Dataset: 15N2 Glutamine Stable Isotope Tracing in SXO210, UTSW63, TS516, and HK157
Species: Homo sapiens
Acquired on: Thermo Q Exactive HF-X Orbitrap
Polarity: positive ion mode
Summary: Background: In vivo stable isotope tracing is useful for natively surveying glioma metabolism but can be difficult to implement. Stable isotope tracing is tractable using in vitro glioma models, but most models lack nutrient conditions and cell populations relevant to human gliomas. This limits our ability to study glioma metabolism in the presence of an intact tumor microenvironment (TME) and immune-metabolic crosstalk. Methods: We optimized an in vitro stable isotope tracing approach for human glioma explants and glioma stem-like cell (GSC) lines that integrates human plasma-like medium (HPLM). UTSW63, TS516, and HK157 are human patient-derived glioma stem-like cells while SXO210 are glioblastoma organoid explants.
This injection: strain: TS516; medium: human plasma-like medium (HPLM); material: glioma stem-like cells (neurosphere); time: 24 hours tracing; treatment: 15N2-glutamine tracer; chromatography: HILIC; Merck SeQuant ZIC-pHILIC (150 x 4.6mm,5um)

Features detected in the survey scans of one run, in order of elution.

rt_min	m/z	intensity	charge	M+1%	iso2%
8.28	100.112	6.3e4	-	-	-
8.30	383.040	3.3e5	-	-	-
8.30	171.076	2.4e5	-	-	-
8.30	377.032	2.4e5	-	-	-
8.30	226.037	1.9e5	-	-	-
8.30	414.987	1.8e5	-	-	-
8.30	520.151	1.7e5	-	-	-
8.30	300.858	1.2e5	-	-	-
8.30	209.996	7.6e4	-	-	-
8.30	206.066	5.8e4	-	-	-
8.32	399.013	3.4e5	-	-	-
8.32	214.005	3.2e5	-	-	-
8.32	229.979	2.1e5	-	-	-
8.32	374.094	1.7e5	-	-	-
8.32	210.079	1.5e5	-	-	-
8.32	482.196	1.1e5	-	-	-
8.32	205.081	8.3e4	-	-	-
8.34	245.954	1.3e5	-	-	-
8.36	222.013	2.3e5	-	-	-
8.36	358.121	1.4e5	-	-	-
8.36	228.021	9.2e4	-	-	-
8.36	243.995	7.2e4	-	-	-
8.36	384.998	7.2e4	-	-	-
8.36	126.970	6.2e4	-	-	-
8.37	76.039	2.7e5	-	-	-
8.37	347.042	6.6e4	-	-	-
8.37	162.089	3.2e4	-	-	-
8.39	81.045	6.9e4	-	-	-
8.39	361.073	6.8e4	-	-	-
8.39	204.086	6.1e4	-	-	-
8.39	100.039	4.9e4	-	-	-
8.39	345.084	4.7e4	-	-	-
8.41	116.034	2.8e5	-	-	-
8.41	215.964	2.4e5	-	-	-
8.41	370.982	2.4e5	-	-	-
8.41	333.027	2.1e5	-	-	-
8.41	349.000	2.1e5	-	-	-
8.41	355.009	2.0e5	-	-	-
8.41	162.078	1.7e5	-	-	-
8.41	248.034	1.3e5	-	-	-
8.41	231.937	1.3e5	-	-	-
8.41	386.956	9.5e4	-	-	-
8.41	242.042	9.3e4	-	-	-
8.41	260.073	8.9e4	-	-	-
8.41	364.975	8.1e4	-	-	-
8.41	226.067	8.0e4	-	-	-
8.41	376.991	6.4e4	-	-	-
8.41	392.964	6.0e4	-	-	-
8.41	212.021	5.7e4	-	-	-
8.41	125.107	4.5e4	-	-	-
8.41	135.041	3.6e4	-	-	-
8.41	533.076	3.4e4	-	-	-
8.41	251.941	3.2e4	-	-	-
8.41	157.170	3.2e4	-	-	-
8.41	307.025	3.2e4	-	-	-
8.41	117.065	2.8e4	-	-	-
8.41	123.079	2.5e4	-	-	-
8.43	489.113	3.3e5	1	18	-
8.43	209.956	1.7e5	-	-	-
8.43	231.096	1.4e5	-	-	-
8.43	511.094	1.1e5	-	-	-
8.43	276.047	5.9e4	-	-	-
8.43	270.147	4.2e4	-	-	-
8.43	408.938	3.9e4	-	-	-
8.43	322.076	3.5e4	-	-	-
8.45	199.990	3.1e5	-	-	-
8.45	464.080	2.0e5	-	-	-
8.45	508.044	1.1e5	-	-	-
8.45	486.062	9.2e4	-	-	-
8.45	246.155	8.0e4	-	-	-
8.45	530.026	7.9e4	-	-	-
8.45	330.045	7.3e4	-	-	-
8.45	524.018	4.7e4	-	-	-
8.45	567.983	4.3e4	-	-	-
8.45	255.956	3.7e4	-	-	-
8.45	476.160	3.6e4	-	-	-
8.45	431.071	3.2e4	-	-	-
8.45	159.087	3.1e4	-	-	-
8.45	704.069	2.1e4	-	-	-
8.47	285.118	9.3e4	-	-	-
8.47	335.036	6.3e4	-	-	-
8.47	546.000	6.1e4	-	-	-
8.47	287.054	5.8e4	-	-	-
8.47	398.849	4.2e4	-	-	-
8.47	370.997	3.8e4	-	-	-
8.47	273.922	3.8e4	-	-	-
8.47	705.042	3.6e4	-	-	-
8.47	638.126	3.4e4	-	-	-
8.47	514.108	3.3e4	-	-	-
8.47	368.001	3.2e4	-	-	-
8.47	239.063	3.2e4	-	-	-
8.47	262.110	2.7e4	-	-	-
8.49	375.007	2.9e5	-	-	-
8.49	372.070	2.5e5	1	11	-
8.49	390.981	2.2e5	1	14	-
8.49	293.097	1.0e5	-	-	-
8.49	661.079	8.9e4	-	-	-
8.49	349.054	8.1e4	-	-	-
8.49	276.118	6.8e4	-	-	-
8.49	683.061	6.5e4	-	-	-
8.49	74.097	6.2e4	-	-	-
8.49	244.932	5.5e4	-	-	-
8.49	282.117	5.4e4	-	-	-
8.49	304.099	4.5e4	-	-	-
8.49	518.898	4.4e4	-	-	-
8.49	660.108	2.9e4	-	-	-
8.49	148.114	2.8e4	-	-	-
8.49	169.133	2.5e4	-	-	-
8.49	114.892	2.1e4	-	-	-
8.51	205.081	1.6e5	-	-	-
8.51	104.127	8.5e4	-	-	-
8.51	338.883	7.1e4	-	-	-
8.51	346.019	6.4e4	-	-	-
8.51	322.909	6.4e4	-	-	-
8.51	396.989	5.3e4	-	-	-
8.51	349.006	5.0e4	-	-	-
8.51	305.016	4.8e4	-	-	-
8.51	390.080	3.5e4	-	-	-
8.51	328.080	3.3e4	-	-	-
8.51	428.936	3.1e4	-	-	-
8.51	184.919	2.9e4	-	-	-
8.51	319.876	2.4e4	-	-	-
8.53	315.066	2.1e5	1	13	-
8.53	96.922	1.6e5	-	-	-
8.53	80.948	1.2e5	-	-	-
8.53	104.109	9.7e4	-	-	-
8.53	217.081	8.9e4	-	-	-
8.53	112.895	8.7e4	-	-	-
8.53	304.898	7.4e4	-	-	-
8.53	104.110	5.4e4	-	-	-
8.53	262.150	4.5e4	-	-	-
8.53	337.048	4.5e4	-	-	-
8.53	310.112	4.5e4	-	-	-
8.53	292.101	3.2e4	-	-	-
8.53	468.853	2.7e4	-	-	-
8.55	320.872	7.4e4	-	-	-
8.55	278.902	4.3e4	-	-	-
8.55	260.906	4.0e4	-	-	-
8.55	204.097	3.2e4	-	-	-
8.55	206.066	2.9e4	-	-	-
8.55	452.879	2.3e4	-	-	-
8.55	336.846	2.3e4	-	-	-
8.55	396.841	2.1e4	-	-	-
8.57	160.901	2.2e5	-	-	-
8.57	98.919	4.4e4	-	-	-
8.57	375.936	4.0e4	-	-	-
8.57	146.925	2.8e4	-	-	-
8.57	255.058	2.2e4	-	-	-
8.59	94.929	1.2e5	-	-	-
8.59	81.033	3.3e4	-	-	-
8.59	337.887	2.7e4	-	-	-
8.59	400.885	2.5e4	-	-	-
8.61	472.062	7.0e4	-	-	-
8.61	234.034	6.8e4	-	-	-
8.61	494.044	5.7e4	-	-	-
8.61	241.030	5.1e4	-	-	-
8.61	219.097	4.2e4	-	-	-
8.61	363.968	3.4e4	-	-	-
8.61	516.025	3.4e4	-	-	-
8.61	104.113	2.5e4	-	-	-
8.63	260.052	8.3e4	-	-	-
8.63	271.103	7.3e4	-	-	-
8.63	279.940	4.3e4	-	-	-
8.63	282.033	3.9e4	-	-	-
8.63	379.941	3.8e4	-	-	-
8.63	257.959	3.8e4	-	-	-
8.63	172.060	3.5e4	-	-	-
8.63	490.947	3.4e4	-	-	-
8.63	122.096	3.2e4	-	-	-
8.63	230.024	2.9e4	-	-	-
8.63	271.990	2.6e4	-	-	-
8.63	199.999	2.6e4	-	-	-
8.63	261.154	2.5e4	-	-	-
8.65	223.945	1.6e5	-	-	-
8.65	207.971	1.6e5	-	-	-
8.65	120.966	1.2e5	-	-	-
8.65	283.044	8.1e4	-	-	-
8.65	239.919	6.9e4	-	-	-
8.65	305.026	6.1e4	-	-	-
8.65	327.008	5.7e4	-	-	-
8.65	84.081	5.5e4	-	-	-
8.65	348.990	5.0e4	-	-	-
8.65	124.937	3.6e4	-	-	-
8.65	342.982	3.3e4	-	-	-
8.65	361.932	3.3e4	-	-	-
8.65	321.102	2.6e4	-	-	-
8.67	179.982	2.6e5	-	-	-
8.67	88.050	2.0e5	-	-	-
8.67	299.120	1.2e5	-	-	-
8.67	241.985	9.8e4	-	-	-
8.67	315.093	8.4e4	-	-	-
8.67	217.937	7.4e4	-	-	-
8.67	345.958	6.5e4	-	-	-
8.67	263.966	6.5e4	-	-	-
8.67	364.993	6.2e4	-	-	-
8.67	364.963	5.5e4	-	-	-
8.67	343.011	4.6e4	-	-	-
8.67	468.966	4.5e4	-	-	-
8.67	205.034	4.3e4	-	-	-
8.67	156.113	3.5e4	-	-	-
